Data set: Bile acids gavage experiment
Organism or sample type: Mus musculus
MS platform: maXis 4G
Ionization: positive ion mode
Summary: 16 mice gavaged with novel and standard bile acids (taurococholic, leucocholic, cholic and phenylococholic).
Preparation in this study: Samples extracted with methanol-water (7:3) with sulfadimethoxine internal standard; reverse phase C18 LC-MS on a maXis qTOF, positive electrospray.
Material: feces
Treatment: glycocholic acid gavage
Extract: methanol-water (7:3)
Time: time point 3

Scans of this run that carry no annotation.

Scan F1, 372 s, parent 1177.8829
339.2664 : 3 | 357.2769 : 100 | 358.2800 : 30 | 359.2829 : 4 | 375.2869 : 50 | 376.2904 : 14 | 393.2975 : 8 | 394.3008 : 2 | 767.5771 : 12 | 768.5810 : 6 | 785.5882 : 79 | 786.5907 : 47 | 787.5935 : 12

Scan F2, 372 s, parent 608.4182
247.1685 : 2 | 339.2654 : 5 | 357.2765 : 100 | 358.2792 : 23 | 359.2839 : 5 | 403.2675 : 2 | 412.2732 : 4 | 412.7712 : 2 | 431.2474 : 3 | 449.2544 : 7 | 450.2602 : 3 | 467.2646 : 6 | 608.4186 : 5

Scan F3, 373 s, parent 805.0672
357.2766 : 19 | 358.2802 : 4 | 375.2883 : 6 | 410.3245 : 14 | 411.3272 : 4 | 413.2634 : 2 | 415.2796 : 100 | 416.2832 : 17 | 433.2904 : 17 | 434.2914 : 3 | 608.4177 : 15 | 608.9206 : 13 | 609.4209 : 6 | 785.5882 : 2

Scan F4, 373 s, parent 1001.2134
357.2755 : 22 | 605.3691 : 7 | 607.3535 : 7 | 607.3895 : 10 | 608.4171 : 100 | 608.9188 : 81 | 609.3065 : 7 | 609.4258 : 30 | 609.9036 : 8 | 613.2737 : 10 | 804.5619 : 18 | 805.0591 : 10 | 805.5662 : 9 | 823.5421 : 20

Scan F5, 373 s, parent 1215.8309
357.2791 : 3 | 415.2883 : 2 | 427.2852 : 2 | 430.2444 : 2 | 431.2518 : 13 | 432.2575 : 3 | 433.2487 : 5 | 821.5104 : 3 | 822.4708 : 2 | 823.5342 : 100 | 824.5414 : 55 | 825.5418 : 15 | 826.5486 : 5 | 829.5513 : 3

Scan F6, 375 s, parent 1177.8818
357.2776 : 100 | 358.2790 : 23 | 359.2812 : 5 | 373.2739 : 9 | 375.2872 : 44 | 376.2918 : 11 | 393.2599 : 4 | 393.3036 : 6 | 394.3031 : 4 | 783.5737 : 10 | 784.5688 : 5 | 785.5916 : 37 | 786.5960 : 23 | 787.5996 : 4

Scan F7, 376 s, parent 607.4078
221.1529 : 6 | 339.2675 : 6 | 355.2560 : 8 | 357.2297 : 6 | 357.2760 : 100 | 358.2813 : 39 | 410.2604 : 12 | 411.2650 : 7 | 411.7672 : 7 | 447.2374 : 13 | 449.2531 : 8 | 465.2411 : 6 | 604.4536 : 6 | 607.4019 : 12

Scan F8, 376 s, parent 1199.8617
413.2648 : 100 | 414.2662 : 29 | 415.1944 : 3 | 415.2790 : 70 | 416.2813 : 19 | 419.1733 : 10 | 433.2909 : 9 | 434.3087 : 3 | 805.5673 : 8 | 806.5611 : 3 | 807.5774 : 34 | 808.5799 : 25 | 809.4471 : 4 | 809.5936 : 7

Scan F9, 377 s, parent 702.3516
242.1178 : 1 | 249.1082 : 2 | 281.0994 : 2 | 293.1318 : 1 | 335.1305 : 4 | 363.1232 : 4 | 449.2531 : 2 | 451.1621 : 2 | 464.1772 : 2 | 497.1568 : 2 | 498.1632 : 4 | 539.3110 : 2 | 672.3528 : 1 | 702.3521 : 100

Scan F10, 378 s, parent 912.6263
104.1141 : 3 | 137.0627 : 4 | 184.0737 : 100 | 185.0755 : 7 | 233.2355 : 3 | 375.2810 : 3 | 413.2568 : 5 | 437.1908 : 7 | 483.2346 : 4 | 520.3362 : 65 | 521.3410 : 22 | 522.3521 : 5 | 542.3229 : 13 | 543.3201 : 5

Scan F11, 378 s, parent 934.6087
104.1171 : 4 | 184.0721 : 8 | 345.2710 : 5 | 415.2794 : 6 | 416.2900 : 6 | 483.2035 : 5 | 483.2504 : 6 | 496.3070 : 5 | 520.3393 : 12 | 542.3215 : 100 | 543.3181 : 31 | 544.3154 : 7 | 544.3522 : 5 | 853.3409 : 5

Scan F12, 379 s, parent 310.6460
95.0893 : 7 | 105.0738 : 11 | 145.1053 : 10 | 147.1187 : 8 | 157.1034 : 9 | 159.1176 : 8 | 199.1486 : 8 | 213.1684 : 8 | 230.0132 : 11 | 238.0391 : 23 | 240.0538 : 31 | 248.0279 : 25 | 266.0327 : 100 | 284.0439 : 19

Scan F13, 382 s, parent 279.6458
86.1010 : 12 | 104.1113 : 52 | 112.9960 : 12 | 125.0039 : 23 | 131.0060 : 11 | 149.0157 : 25 | 154.9460 : 10 | 167.0248 : 13 | 180.9615 : 9 | 184.0753 : 100 | 190.9659 : 27 | 198.9672 : 12 | 216.9801 : 38 | 228.9796 : 30

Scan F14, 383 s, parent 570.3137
104.1119 : 63 | 109.1023 : 11 | 133.0884 : 8 | 184.0755 : 100 | 185.0814 : 10 | 202.1617 : 8 | 315.2418 : 12 | 447.2380 : 10 | 449.2512 : 9 | 465.2557 : 17 | 502.3293 : 11 | 520.3395 : 82 | 521.3352 : 30 | 568.3351 : 11

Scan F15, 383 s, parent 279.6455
86.1011 : 11 | 95.0896 : 12 | 104.1109 : 35 | 112.9938 : 13 | 125.0034 : 17 | 131.0056 : 13 | 136.9343 : 10 | 149.0165 : 23 | 162.9495 : 9 | 184.0750 : 100 | 190.9662 : 21 | 198.9688 : 14 | 216.9787 : 34 | 228.9810 : 11

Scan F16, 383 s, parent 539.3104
104.1111 : 40 | 146.9840 : 7 | 184.0788 : 3 | 337.2710 : 4 | 473.1887 : 2 | 483.2455 : 100 | 484.2487 : 8 | 502.3299 : 4 | 503.3403 : 2 | 539.3104 : 3

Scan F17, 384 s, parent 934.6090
104.1119 : 20 | 184.0727 : 3 | 453.1861 : 3 | 483.2369 : 6 | 483.2619 : 7 | 484.2533 : 4 | 488.3156 : 3 | 497.3133 : 3 | 499.3430 : 4 | 520.3357 : 5 | 542.2319 : 3 | 542.3184 : 100 | 543.3203 : 31 | 544.3403 : 6

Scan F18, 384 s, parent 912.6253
104.1111 : 27 | 184.0755 : 18 | 357.2784 : 5 | 430.3113 : 5 | 437.1989 : 7 | 439.2458 : 5 | 440.2326 : 5 | 483.2370 : 6 | 483.3078 : 6 | 489.3391 : 4 | 520.3359 : 100 | 521.3406 : 38 | 522.3614 : 5 | 542.3177 : 19

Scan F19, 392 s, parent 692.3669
123.0439 : 6 | 136.0563 : 8 | 185.1200 : 6 | 307.1222 : 5 | 357.2786 : 14 | 361.1310 : 6 | 364.2340 : 6 | 402.2794 : 6 | 429.2675 : 6 | 437.1887 : 7 | 536.2225 : 7 | 576.3033 : 5 | 689.4048 : 7 | 692.3697 : 100

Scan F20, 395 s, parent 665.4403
109.0702 : 6 | 135.0994 : 6 | 180.1070 : 12 | 207.0118 : 8 | 317.0658 : 8 | 323.0915 : 7 | 415.1942 : 7 | 431.1132 : 8 | 542.2379 : 12 | 570.3803 : 6 | 622.0129 : 8 | 622.0461 : 7 | 623.0641 : 7 | 665.4465 : 100

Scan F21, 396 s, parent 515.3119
104.1111 : 64 | 146.9837 : 8 | 184.0728 : 3 | 189.1293 : 3 | 240.0969 : 3 | 313.2447 : 4 | 313.2776 : 5 | 459.2422 : 100 | 460.2499 : 6 | 472.1923 : 3 | 475.2154 : 3 | 478.3216 : 7 | 513.2918 : 4 | 513.3354 : 4

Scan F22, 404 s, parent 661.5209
135.1212 : 6 | 139.1217 : 9 | 161.1313 : 11 | 179.1414 : 8 | 195.1405 : 6 | 243.2123 : 13 | 249.1917 : 6 | 261.2217 : 9 | 277.2182 : 6 | 279.2318 : 100 | 280.2350 : 26 | 297.2400 : 21 | 311.2552 : 6 | 329.2704 : 14

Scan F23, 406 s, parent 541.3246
104.1107 : 58 | 142.9277 : 4 | 146.9838 : 14 | 163.1498 : 4 | 179.1454 : 4 | 227.1335 : 4 | 339.2808 : 7 | 467.2698 : 4 | 480.4777 : 4 | 483.2395 : 5 | 485.2633 : 100 | 486.2696 : 4 | 497.7552 : 4 | 539.3151 : 65

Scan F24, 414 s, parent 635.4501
337.2035 : 61 | 338.2086 : 17 | 339.2038 : 3 | 355.2141 : 100 | 356.2181 : 16 | 357.2173 : 3 | 635.4559 : 3

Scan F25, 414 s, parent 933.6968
333.1729 : 2 | 337.2043 : 36 | 338.2065 : 7 | 351.1838 : 2 | 355.2146 : 59 | 356.2174 : 13 | 635.4542 : 100 | 636.4564 : 37 | 637.4612 : 8

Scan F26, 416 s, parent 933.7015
337.2041 : 41 | 338.2068 : 6 | 339.1917 : 3 | 351.1867 : 2 | 355.2138 : 62 | 356.2178 : 13 | 357.2175 : 3 | 635.3552 : 2 | 635.4548 : 100 | 636.4552 : 39 | 637.4614 : 8

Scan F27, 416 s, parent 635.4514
103.0828 : 3 | 137.1338 : 3 | 165.0905 : 3 | 317.1992 : 7 | 321.2394 : 26 | 337.2043 : 79 | 338.2066 : 17 | 341.2538 : 5 | 353.1897 : 3 | 355.1451 : 5 | 355.2142 : 100 | 356.2198 : 27 | 378.2356 : 3 | 635.4501 : 5

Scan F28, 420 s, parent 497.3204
83.0513 : 3 | 105.0725 : 4 | 111.0835 : 3 | 125.0017 : 5 | 155.0055 : 4 | 184.0735 : 15 | 251.1965 : 3 | 263.1871 : 4 | 281.1459 : 5 | 317.2450 : 6 | 377.1982 : 3 | 449.2636 : 4 | 495.2895 : 4 | 497.3206 : 100

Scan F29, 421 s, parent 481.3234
123.0468 : 4 | 123.0852 : 4 | 148.1227 : 4 | 151.0753 : 4 | 155.0179 : 4 | 161.1344 : 5 | 175.1116 : 5 | 180.0674 : 4 | 201.1614 : 4 | 205.1271 : 4 | 225.0404 : 4 | 337.0955 : 4 | 343.2168 : 5 | 481.3261 : 100

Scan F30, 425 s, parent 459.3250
89.0663 : 5 | 97.1031 : 5 | 175.1126 : 6 | 181.1181 : 5 | 205.1216 : 6 | 216.1759 : 5 | 237.1104 : 5 | 268.2026 : 6 | 281.1504 : 5 | 281.1854 : 6 | 397.2682 : 9 | 414.2101 : 6 | 457.2930 : 13 | 459.3281 : 100

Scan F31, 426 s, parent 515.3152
97.1105 : 8 | 101.0289 : 7 | 159.1235 : 9 | 187.1510 : 6 | 209.1183 : 10 | 256.2714 : 6 | 309.0878 : 6 | 337.2008 : 7 | 343.2182 : 7 | 416.2085 : 8 | 433.2619 : 8 | 491.2647 : 9 | 513.3084 : 8 | 515.3177 : 100

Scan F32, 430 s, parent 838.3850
93.0759 : 6 | 99.0882 : 8 | 142.9403 : 6 | 238.1718 : 7 | 244.1295 : 8 | 263.1895 : 6 | 349.1971 : 6 | 429.2886 : 30 | 430.2951 : 9 | 430.3150 : 10 | 431.3104 : 20 | 449.3118 : 6 | 481.2941 : 6 | 838.3899 : 100

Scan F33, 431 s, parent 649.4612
158.9675 : 6 | 175.1544 : 5 | 177.0894 : 6 | 193.1263 : 5 | 211.0990 : 5 | 280.0314 : 5 | 335.1359 : 6 | 335.2253 : 14 | 336.2156 : 5 | 337.2395 : 8 | 349.2615 : 6 | 351.2548 : 7 | 629.4106 : 5 | 649.4611 : 100

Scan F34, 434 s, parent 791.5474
317.2118 : 3 | 319.2221 : 10 | 341.2880 : 4 | 359.2894 : 7 | 399.3126 : 3 | 412.2483 : 3 | 415.2500 : 19 | 416.2686 : 5 | 433.2588 : 21 | 434.2724 : 4 | 451.2160 : 4 | 451.2699 : 100 | 452.2734 : 19 | 791.5515 : 34

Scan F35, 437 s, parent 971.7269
164.0774 : 6 | 279.1628 : 9 | 339.2865 : 7 | 345.2303 : 6 | 493.2871 : 9 | 495.3446 : 16 | 496.2653 : 7 | 497.3597 : 100 | 498.3647 : 41 | 499.3304 : 9 | 538.3907 : 9 | 589.3116 : 6 | 671.4080 : 6 | 681.1522 : 6

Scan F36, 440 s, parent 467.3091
133.0418 : 2 | 135.0785 : 4 | 149.1289 : 2 | 151.0722 : 6 | 155.0089 : 2 | 164.0824 : 2 | 193.1214 : 3 | 194.1248 : 5 | 237.1093 : 3 | 294.3147 : 2 | 317.2422 : 44 | 318.2420 : 11 | 319.2449 : 2 | 467.3081 : 100

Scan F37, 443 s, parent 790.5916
317.2466 : 2 | 346.2716 : 7 | 347.2726 : 2 | 465.2890 : 3 | 466.3002 : 10 | 467.2280 : 2 | 467.3093 : 100 | 468.3143 : 26 | 469.3197 : 11

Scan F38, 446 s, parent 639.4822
321.2057 : 4 | 323.2507 : 3 | 339.1802 : 4 | 339.2206 : 64 | 340.2211 : 11 | 341.2158 : 5 | 346.2706 : 3 | 357.2281 : 100 | 358.2321 : 20 | 359.2301 : 3 | 375.2393 : 59 | 376.2405 : 11 | 639.4808 : 17

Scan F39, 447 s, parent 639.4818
223.0996 : 2 | 321.2099 : 3 | 322.2160 : 2 | 339.1338 : 3 | 339.2197 : 58 | 340.2238 : 13 | 345.2438 : 2 | 355.2136 : 5 | 357.2314 : 100 | 358.2347 : 21 | 361.2227 : 2 | 375.2412 : 48 | 376.2494 : 5 | 639.4903 : 11

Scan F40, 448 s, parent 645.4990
106.0560 : 6 | 143.0909 : 5 | 261.2111 : 8 | 290.2245 : 6 | 293.1440 : 6 | 337.2356 : 6 | 343.2230 : 5 | 345.2379 : 100 | 346.2354 : 7 | 346.2686 : 59 | 347.2793 : 12 | 541.3311 : 6 | 607.4570 : 6 | 608.4445 : 6

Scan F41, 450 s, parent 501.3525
103.0810 : 6 | 133.0988 : 6 | 162.0661 : 6 | 174.0582 : 6 | 208.0896 : 6 | 220.9252 : 6 | 295.1508 : 6 | 313.2655 : 8 | 315.1564 : 7 | 337.2689 : 19 | 385.1956 : 6 | 499.3217 : 14 | 499.3689 : 18 | 501.3521 : 100

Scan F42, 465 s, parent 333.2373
91.0592 : 100 | 92.0627 : 13 | 102.9729 : 4 | 131.0908 : 3 | 145.1010 : 5 | 240.2309 : 6 | 240.2687 : 66 | 241.2747 : 6 | 318.2182 : 3 | 330.1803 : 3

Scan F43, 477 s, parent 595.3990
126.0253 : 3 | 133.1020 : 3 | 263.2419 : 3 | 317.1806 : 92 | 317.3697 : 2 | 318.1859 : 15 | 319.1840 : 4 | 323.1949 : 4 | 335.1227 : 2 | 335.1899 : 100 | 336.1984 : 19 | 337.1966 : 10 | 339.1838 : 2 | 462.2609 : 4

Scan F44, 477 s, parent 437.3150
105.0718 : 8 | 121.1046 : 6 | 123.0449 : 6 | 123.1216 : 6 | 137.0590 : 6 | 190.1006 : 7 | 223.1668 : 9 | 279.2291 : 10 | 317.1767 : 97 | 318.1752 : 14 | 321.1746 : 6 | 335.1870 : 100 | 336.1899 : 22 | 339.1783 : 9

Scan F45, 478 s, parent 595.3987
139.1119 : 5 | 209.1145 : 4 | 257.1010 : 4 | 281.1345 : 4 | 283.2600 : 5 | 301.1488 : 5 | 317.1756 : 57 | 318.1811 : 7 | 319.2287 : 4 | 335.1864 : 100 | 335.2482 : 5 | 336.1939 : 17 | 462.2661 : 7 | 464.3061 : 5

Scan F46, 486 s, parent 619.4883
87.0532 : 25 | 203.0836 : 27 | 213.1297 : 38 | 281.1279 : 27 | 305.1519 : 37 | 307.1488 : 63 | 307.2234 : 85 | 311.1439 : 31 | 333.2410 : 40 | 336.2548 : 27 | 486.2601 : 25 | 521.3046 : 35 | 532.2462 : 28 | 539.9972 : 100

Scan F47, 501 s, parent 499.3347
112.0793 : 6 | 123.0496 : 9 | 125.0973 : 10 | 148.0034 : 10 | 149.0856 : 5 | 157.1036 : 6 | 165.0533 : 6 | 184.0769 : 6 | 195.1327 : 6 | 267.1333 : 6 | 385.2835 : 5 | 481.3455 : 6 | 481.4219 : 7 | 499.3363 : 100

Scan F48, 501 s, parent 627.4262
173.1264 : 2 | 188.1438 : 2 | 209.0846 : 3 | 235.1698 : 2 | 325.2102 : 100 | 326.2117 : 22 | 327.2176 : 4 | 345.2380 : 3 | 347.1678 : 2 | 349.2125 : 11 | 351.2106 : 2

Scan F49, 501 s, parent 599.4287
107.0884 : 2 | 123.0845 : 3 | 162.0615 : 3 | 208.0681 : 3 | 319.1899 : 20 | 319.2325 : 3 | 320.1991 : 6 | 325.2083 : 6 | 337.2045 : 100 | 338.2075 : 26 | 339.1711 : 4 | 355.2147 : 10 | 360.2207 : 3 | 464.2712 : 3

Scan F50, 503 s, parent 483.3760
165.0950 : 24 | 175.1524 : 11 | 179.0954 : 7 | 180.0803 : 8 | 181.0867 : 7 | 223.0927 : 7 | 238.1162 : 9 | 323.1293 : 12 | 423.1378 : 7 | 453.3770 : 9 | 481.2785 : 10 | 481.3282 : 8 | 481.3543 : 9 | 483.3692 : 100

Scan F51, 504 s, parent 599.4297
126.0629 : 3 | 206.0679 : 6 | 209.0815 : 3 | 319.1926 : 14 | 321.0866 : 4 | 325.2141 : 5 | 337.2033 : 100 | 338.2093 : 24 | 339.1961 : 3 | 339.2234 : 3 | 355.2151 : 24 | 356.2220 : 3 | 395.1967 : 3 | 539.2546 : 3

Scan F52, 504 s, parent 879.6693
89.0636 : 4 | 133.0898 : 13 | 145.1250 : 3 | 147.1066 : 5 | 177.1096 : 3 | 189.1123 : 4 | 205.1446 : 7 | 206.1522 : 3 | 319.1931 : 15 | 337.2052 : 100 | 338.2088 : 26 | 355.2153 : 20 | 356.2184 : 7 | 599.4142 : 4

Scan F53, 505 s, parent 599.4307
124.1218 : 5 | 133.0897 : 8 | 184.8914 : 4 | 234.1540 : 5 | 283.1135 : 7 | 317.1949 : 5 | 319.1905 : 23 | 320.1949 : 8 | 325.2068 : 5 | 337.2032 : 100 | 338.2043 : 25 | 339.2051 : 7 | 355.2114 : 9 | 356.2268 : 5

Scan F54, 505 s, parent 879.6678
108.0976 : 5 | 133.0879 : 19 | 147.1046 : 6 | 148.1095 : 5 | 166.0981 : 5 | 235.1557 : 7 | 247.1960 : 7 | 316.1897 : 6 | 319.1949 : 21 | 337.1317 : 5 | 337.2015 : 100 | 338.2042 : 11 | 355.2225 : 12 | 419.1904 : 6

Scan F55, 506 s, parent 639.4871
133.0884 : 7 | 145.1099 : 7 | 147.1036 : 7 | 195.1021 : 6 | 202.1237 : 6 | 223.0943 : 7 | 279.2273 : 6 | 291.1465 : 6 | 322.2432 : 10 | 323.1393 : 7 | 325.2098 : 100 | 326.2104 : 24 | 337.2569 : 9 | 542.2462 : 11

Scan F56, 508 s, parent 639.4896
143.1140 : 7 | 145.1062 : 9 | 151.1178 : 6 | 179.0681 : 9 | 213.0882 : 6 | 263.1274 : 8 | 323.1443 : 13 | 324.1458 : 11 | 325.2093 : 100 | 326.2064 : 19 | 327.1870 : 7 | 333.2024 : 7 | 337.2657 : 12 | 637.2799 : 8

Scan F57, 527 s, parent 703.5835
87.0489 : 10 | 89.0629 : 13 | 103.0779 : 10 | 115.0765 : 13 | 133.0877 : 30 | 147.0997 : 11 | 159.1417 : 10 | 177.1098 : 9 | 191.1315 : 20 | 205.1444 : 18 | 283.1789 : 10 | 363.2877 : 100 | 364.2860 : 11 | 365.2821 : 9

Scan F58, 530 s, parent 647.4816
133.0893 : 8 | 147.1038 : 5 | 191.1306 : 18 | 205.1520 : 7 | 227.1233 : 6 | 333.2388 : 26 | 334.2776 : 5 | 337.2336 : 100 | 338.2401 : 26 | 367.2454 : 6 | 644.4606 : 5 | 645.3823 : 6 | 645.4614 : 17 | 647.4822 : 25

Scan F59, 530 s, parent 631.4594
97.1026 : 4 | 153.1316 : 5 | 187.1252 : 4 | 191.1283 : 4 | 209.0810 : 7 | 232.1427 : 4 | 264.1564 : 4 | 325.2050 : 11 | 327.2262 : 100 | 328.2309 : 24 | 329.2346 : 7 | 365.2253 : 5 | 629.4324 : 5 | 629.4733 : 6

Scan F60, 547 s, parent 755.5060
103.0785 : 22 | 133.0883 : 82 | 147.1019 : 48 | 158.0916 : 19 | 159.1399 : 19 | 161.1178 : 31 | 177.1122 : 96 | 186.1273 : 20 | 187.1152 : 20 | 191.1287 : 100 | 194.1206 : 19 | 203.1631 : 22 | 205.1441 : 41 | 213.1135 : 23

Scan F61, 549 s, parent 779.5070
89.0648 : 40 | 103.0806 : 31 | 131.1093 : 28 | 133.0885 : 100 | 147.1005 : 30 | 161.1177 : 38 | 177.1144 : 57 | 179.1161 : 19 | 191.1274 : 61 | 200.1430 : 21 | 203.1615 : 19 | 205.1440 : 34 | 219.1574 : 27 | 257.1366 : 27

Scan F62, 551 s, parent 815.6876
89.0657 : 12 | 117.0959 : 18 | 133.0879 : 32 | 145.1248 : 18 | 147.1039 : 30 | 177.1146 : 24 | 184.0760 : 100 | 191.1284 : 25 | 203.1627 : 12 | 205.1469 : 15 | 209.1126 : 11 | 213.1109 : 22 | 235.1552 : 18 | 249.1693 : 13

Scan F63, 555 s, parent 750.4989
89.0651 : 21 | 103.0786 : 18 | 117.0959 : 22 | 133.0895 : 100 | 143.1067 : 16 | 147.1023 : 59 | 165.1029 : 25 | 177.1132 : 33 | 178.1121 : 16 | 191.1286 : 39 | 199.0956 : 20 | 213.1095 : 29 | 301.1544 : 17 | 387.2296 : 20

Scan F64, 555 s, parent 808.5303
103.0791 : 25 | 117.0964 : 19 | 133.0905 : 100 | 147.1012 : 28 | 161.1185 : 26 | 175.1310 : 21 | 177.1144 : 59 | 191.1293 : 76 | 205.1413 : 65 | 208.1396 : 18 | 219.1581 : 31 | 221.1362 : 27 | 227.1267 : 19 | 249.1755 : 28

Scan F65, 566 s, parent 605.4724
123.0455 : 5 | 135.0014 : 9 | 141.1313 : 6 | 199.0791 : 6 | 202.0488 : 6 | 203.1586 : 6 | 213.1089 : 9 | 307.2205 : 42 | 308.2472 : 10 | 313.1182 : 5 | 321.2386 : 34 | 352.8348 : 7 | 352.8761 : 5 | 605.4644 : 100

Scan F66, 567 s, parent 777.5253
103.0809 : 36 | 129.0945 : 26 | 133.0865 : 95 | 147.1023 : 49 | 177.1124 : 100 | 179.1180 : 29 | 180.1087 : 24 | 191.1283 : 65 | 202.1182 : 22 | 205.1442 : 44 | 213.1104 : 33 | 215.1438 : 45 | 227.1246 : 30 | 235.1543 : 31

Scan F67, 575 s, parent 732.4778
117.0944 : 24 | 133.0896 : 100 | 145.1226 : 22 | 147.1036 : 49 | 173.0998 : 16 | 177.1133 : 75 | 187.1208 : 22 | 191.1286 : 47 | 199.0966 : 18 | 205.1438 : 44 | 235.1525 : 24 | 263.1595 : 18 | 267.1649 : 18 | 621.3820 : 16

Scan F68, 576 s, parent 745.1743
117.0943 : 34 | 129.0987 : 26 | 133.0883 : 100 | 147.1040 : 38 | 173.1527 : 24 | 177.1125 : 40 | 180.1059 : 42 | 191.1255 : 57 | 205.1434 : 33 | 213.1104 : 31 | 216.1321 : 32 | 231.1404 : 32 | 235.1549 : 33 | 563.3671 : 25

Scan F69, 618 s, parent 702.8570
115.0806 : 16 | 117.0957 : 22 | 133.0895 : 17 | 157.1201 : 36 | 175.1367 : 21 | 186.1234 : 14 | 191.1257 : 16 | 215.1369 : 13 | 226.9496 : 100 | 294.9412 : 13 | 359.1940 : 12 | 362.9286 : 51 | 409.2632 : 14 | 430.9100 : 18

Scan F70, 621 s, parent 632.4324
135.0070 : 9 | 158.9650 : 11 | 186.1225 : 14 | 193.9738 : 6 | 226.9502 : 100 | 232.1120 : 6 | 267.1309 : 6 | 294.9322 : 8 | 335.1436 : 6 | 362.9215 : 15 | 371.2732 : 6 | 430.9163 : 10 | 629.4877 : 10 | 630.5070 : 6

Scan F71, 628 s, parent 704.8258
117.0967 : 21 | 157.1248 : 22 | 175.1341 : 19 | 186.1227 : 18 | 226.9512 : 100 | 233.1718 : 18 | 291.2146 : 15 | 294.9376 : 14 | 362.9193 : 34 | 389.2555 : 17 | 430.9124 : 40 | 438.2834 : 14 | 447.2970 : 18 | 498.9034 : 15

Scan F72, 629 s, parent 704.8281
117.0938 : 19 | 200.9524 : 15 | 215.1434 : 24 | 226.9519 : 100 | 233.1759 : 17 | 294.9368 : 24 | 362.9271 : 56 | 389.2486 : 24 | 430.9160 : 40 | 447.2889 : 23 | 467.3170 : 16 | 505.3376 : 22 | 563.3680 : 16 | 679.4536 : 22

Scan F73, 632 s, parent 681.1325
117.0937 : 23 | 135.0042 : 31 | 157.1249 : 10 | 175.1377 : 15 | 177.1203 : 13 | 186.1261 : 10 | 201.1337 : 9 | 226.9512 : 34 | 270.9761 : 100 | 293.1407 : 9 | 343.0100 : 11 | 474.9380 : 10 | 615.4315 : 10 | 679.4799 : 10

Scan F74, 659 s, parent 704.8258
117.0987 : 12 | 158.9667 : 10 | 175.1367 : 11 | 226.9527 : 100 | 233.1746 : 18 | 294.9393 : 21 | 298.9714 : 10 | 349.2489 : 11 | 362.9279 : 53 | 430.9148 : 48 | 496.3255 : 9 | 498.9061 : 8 | 621.4199 : 14 | 679.4713 : 10

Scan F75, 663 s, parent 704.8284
115.0779 : 13 | 177.1146 : 14 | 186.1229 : 9 | 226.9518 : 100 | 233.1753 : 24 | 294.9385 : 13 | 298.9647 : 10 | 307.1566 : 9 | 362.9233 : 64 | 430.8416 : 9 | 430.9104 : 66 | 496.8414 : 10 | 505.3339 : 12 | 621.4082 : 13

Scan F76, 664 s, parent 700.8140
133.0903 : 16 | 157.1266 : 11 | 158.9653 : 8 | 186.1254 : 18 | 216.9285 : 8 | 226.9502 : 100 | 227.9498 : 17 | 265.1091 : 7 | 291.1654 : 7 | 294.9313 : 16 | 362.9250 : 55 | 426.2876 : 7 | 430.9091 : 28 | 447.2992 : 10

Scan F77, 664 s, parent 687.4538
133.0897 : 14 | 149.0179 : 7 | 157.1295 : 13 | 165.1050 : 7 | 175.1293 : 9 | 177.1106 : 8 | 200.9539 : 7 | 209.0791 : 7 | 226.9502 : 24 | 233.1708 : 8 | 449.2651 : 7 | 617.4337 : 11 | 685.4344 : 100 | 685.5814 : 11

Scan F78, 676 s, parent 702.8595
90.9786 : 6 | 91.0622 : 7 | 135.0083 : 11 | 150.0999 : 6 | 158.9679 : 32 | 177.1138 : 8 | 226.9505 : 100 | 227.9493 : 8 | 235.0172 : 6 | 294.9389 : 11 | 362.9199 : 11 | 430.9312 : 6 | 645.3620 : 13 | 646.3672 : 6

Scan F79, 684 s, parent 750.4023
123.0501 : 8 | 177.1248 : 8 | 226.9560 : 15 | 270.9836 : 14 | 271.9907 : 9 | 313.2134 : 12 | 505.3290 : 9 | 709.3798 : 100 | 709.4869 : 9 | 710.3868 : 55 | 711.3876 : 55 | 712.3782 : 10 | 712.4260 : 14 | 748.5316 : 8

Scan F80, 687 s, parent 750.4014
135.0026 : 8 | 172.9816 : 12 | 181.0905 : 7 | 191.1281 : 7 | 213.1107 : 7 | 226.9595 : 9 | 270.9834 : 21 | 325.2068 : 7 | 389.2273 : 7 | 709.3865 : 100 | 710.3909 : 49 | 711.3911 : 64 | 712.3906 : 24 | 747.5381 : 7

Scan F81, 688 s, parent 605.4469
135.0132 : 80 | 158.9710 : 98 | 159.1444 : 65 | 191.0320 : 59 | 200.9520 : 94 | 221.1163 : 58 | 226.9584 : 88 | 251.0751 : 56 | 253.0984 : 79 | 305.1340 : 59 | 316.2386 : 100 | 400.8716 : 75 | 439.2261 : 69 | 500.4235 : 63

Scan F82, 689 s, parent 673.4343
117.1017 : 8 | 124.0916 : 7 | 179.0679 : 12 | 194.0811 : 6 | 200.9563 : 8 | 202.1346 : 7 | 226.9542 : 12 | 253.1074 : 6 | 605.4034 : 7 | 605.4586 : 100 | 606.4575 : 35 | 607.4688 : 20 | 671.4703 : 10 | 671.6127 : 7

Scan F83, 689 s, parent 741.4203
177.1117 : 7 | 191.1288 : 10 | 199.1021 : 6 | 208.1420 : 6 | 226.9685 : 9 | 345.1444 : 7 | 369.3365 : 6 | 605.4584 : 100 | 606.4724 : 30 | 607.4822 : 8 | 673.4449 : 8 | 674.4736 : 7 | 739.3813 : 9 | 739.6022 : 8

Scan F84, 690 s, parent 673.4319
123.0365 : 6 | 131.1109 : 7 | 151.0829 : 6 | 179.1104 : 6 | 211.1655 : 6 | 280.1413 : 7 | 325.2407 : 6 | 333.1931 : 6 | 437.1957 : 7 | 605.3866 : 15 | 605.4541 : 100 | 606.4575 : 23 | 607.4781 : 13 | 608.4595 : 6

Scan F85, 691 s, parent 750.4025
115.0841 : 7 | 151.0741 : 8 | 225.0737 : 8 | 226.9552 : 13 | 254.1025 : 8 | 270.9796 : 32 | 336.9378 : 8 | 395.2098 : 7 | 417.2457 : 9 | 609.3875 : 8 | 709.3792 : 100 | 710.3903 : 52 | 711.3900 : 44 | 712.3938 : 21

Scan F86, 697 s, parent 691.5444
133.0859 : 9 | 160.1410 : 6 | 175.0356 : 7 | 226.9488 : 20 | 230.0248 : 6 | 231.0542 : 7 | 285.0235 : 7 | 286.0339 : 6 | 353.2692 : 10 | 391.1662 : 6 | 558.0742 : 7 | 613.4190 : 7 | 688.5368 : 6 | 691.5437 : 100

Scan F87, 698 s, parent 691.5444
177.1139 : 5 | 179.0760 : 7 | 179.1227 : 6 | 226.9398 : 13 | 235.1365 : 7 | 249.0355 : 4 | 263.0891 : 4 | 353.2740 : 10 | 361.2719 : 5 | 406.1769 : 4 | 417.2638 : 8 | 576.1910 : 5 | 685.4930 : 4 | 691.5429 : 100

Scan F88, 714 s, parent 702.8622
158.9679 : 14 | 163.0022 : 8 | 176.0706 : 7 | 226.9521 : 100 | 251.1272 : 9 | 270.9731 : 9 | 294.9442 : 19 | 298.0203 : 7 | 362.9250 : 19 | 363.1464 : 9 | 366.2270 : 8 | 440.2104 : 7 | 639.4875 : 7 | 701.3330 : 7

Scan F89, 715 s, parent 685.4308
86.0976 : 3 | 135.0118 : 4 | 159.1413 : 4 | 177.0829 : 4 | 216.0272 : 3 | 226.9539 : 4 | 267.1222 : 5 | 271.0233 : 3 | 295.1519 : 3 | 296.1033 : 3 | 343.2169 : 3 | 375.2426 : 3 | 409.2716 : 4 | 685.4341 : 100

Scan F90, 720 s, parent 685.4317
685.4329 : 100

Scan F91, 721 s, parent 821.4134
102.0936 : 7 | 143.1141 : 6 | 239.0880 : 6 | 277.1873 : 7 | 359.1999 : 6 | 363.1791 : 6 | 406.9338 : 7 | 475.1497 : 6 | 477.2270 : 6 | 617.5087 : 7 | 685.4277 : 100 | 686.4376 : 57 | 687.4607 : 15 | 688.4518 : 6
